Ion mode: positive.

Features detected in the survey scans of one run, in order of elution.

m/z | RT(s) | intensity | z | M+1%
244.651 | 433 | 6.3e3 | - | -
496.789 | 433 | 3.2e3 | - | -
477.315 | 433 | 1.8e4 | 2 | 47
265.166 | 433 | 1.1e4 | 2 | 41
450.335 | 433 | 1.0e4 | 1 | 22
513.264 | 433 | 5.7e3 | 2 | 63
300.289 | 433 | 5.5e3 | 1 | 21
734.565 | 433 | 4.6e3 | - | -
563.276 | 433 | 4.3e3 | - | -
273.156 | 433 | 3.2e3 | - | -
487.301 | 433 | 3.2e3 | - | -
294.620 | 433 | 3.1e3 | - | -
468.004 | 434 | 2.8e4 | - | -
392.292 | 434 | 2.3e4 | 1 | 19
469.111 | 434 | 1.9e4 | - | -
987.567 | 434 | 1.0e4 | 1 | 48
450.330 | 434 | 1.0e4 | 1 | 21
470.548 | 434 | 9.9e3 | - | -
716.593 | 434 | 9.0e3 | 1 | 47
423.286 | 434 | 8.8e3 | 1 | 25
282.143 | 434 | 8.5e3 | - | -
975.609 | 434 | 7.9e3 | 1 | 47
926.551 | 434 | 7.0e3 | 1 | 46
736.936 | 434 | 6.2e3 | 2 | 94
504.778 | 434 | 6.1e3 | 1 | 36
427.259 | 434 | 4.1e3 | - | -
908.534 | 434 | 4.0e3 | 1 | 68
561.249 | 434 | 3.7e3 | - | -
425.302 | 434 | 3.6e3 | - | -
447.283 | 434 | 3.2e3 | - | -
774.607 | 434 | 3.1e3 | - | -
484.251 | 434 | 2.0e4 | - | -
953.620 | 434 | 1.2e4 | 1 | 51
502.261 | 434 | 1.1e4 | - | -
463.255 | 434 | 6.3e3 | - | -
833.587 | 434 | 5.9e3 | - | -
265.666 | 434 | 4.2e3 | - | -
908.541 | 434 | 3.8e3 | 1 | 70
525.260 | 434 | 3.8e3 | - | -
747.599 | 434 | 3.3e3 | - | -
253.652 | 434 | 1.3e4 | - | -
274.171 | 434 | 5.3e3 | - | -
535.305 | 434 | 3.5e3 | - | -
508.604 | 435 | 6.9e3 | - | -
388.393 | 435 | 6.1e3 | 1 | 31
271.616 | 435 | 4.7e3 | - | -
507.331 | 435 | 4.3e3 | 2 | 54
479.244 | 435 | 3.1e3 | - | -
273.663 | 435 | 7.2e3 | - | -
379.285 | 435 | 6.6e3 | - | -
733.403 | 435 | 4.3e3 | 1 | 37
473.299 | 435 | 3.5e3 | - | -
472.339 | 435 | 3.3e3 | - | -
604.204 | 436 | 3.1e3 | 1 | 34
429.087 | 436 | 3.1e3 | 1 | 37
456.623 | 436 | 1.1e4 | - | -
867.542 | 436 | 1.1e4 | 1 | 41
274.673 | 436 | 7.5e3 | 2 | 40
445.121 | 436 | 6.8e3 | 1 | 38
374.303 | 436 | 5.5e3 | - | -
496.339 | 437 | 1.6e4 | 1 | 20
485.113 | 437 | 1.5e4 | 1 | 39
282.281 | 437 | 5.1e3 | - | -
518.322 | 437 | 3.2e3 | - | -
104.107 | 437 | 1.2e4 | - | -
279.233 | 437 | 1.6e4 | 1 | 16
538.386 | 437 | 8.9e3 | 1 | 25
560.372 | 437 | 5.2e3 | 1 | 31
317.178 | 437 | 4.5e3 | - | -
427.306 | 437 | 3.8e3 | - | -
504.402 | 437 | 3.5e3 | - | -
598.388 | 438 | 6.7e3 | 1 | 32
598.381 | 438 | 7.0e3 | 1 | 31
751.410 | 439 | 1.2e4 | - | -
354.292 | 439 | 5.0e3 | - | -
258.130 | 439 | 3.3e3 | - | -
265.650 | 439 | 1.5e4 | 2 | 25
530.293 | 439 | 9.6e3 | 1 | 22
487.248 | 439 | 6.9e3 | - | -
320.330 | 439 | 6.5e3 | 1 | 29
338.344 | 439 | 4.3e3 | - | -
534.371 | 440 | 1.3e4 | - | -
337.273 | 440 | 1.1e4 | - | -
535.360 | 440 | 3.7e3 | - | -
536.408 | 440 | 1.4e4 | - | -
263.237 | 440 | 1.1e4 | 1 | 19
377.265 | 440 | 1.1e4 | 1 | 22
439.231 | 440 | 8.3e3 | - | -
427.299 | 440 | 4.1e3 | - | -
558.390 | 440 | 4.1e3 | - | -
340.393 | 440 | 7.0e3 | - | -
355.284 | 440 | 6.8e3 | - | -
413.265 | 440 | 5.7e3 | 1 | 18
245.227 | 440 | 5.6e3 | 1 | 23
423.264 | 440 | 3.4e3 | - | -
733.403 | 441 | 4.5e3 | 1 | 50
508.438 | 441 | 4.3e3 | - | -
143.959 | 441 | 5.9e3 | - | -
326.305 | 442 | 1.3e4 | 1 | 22
422.761 | 442 | 3.8e3 | - | -
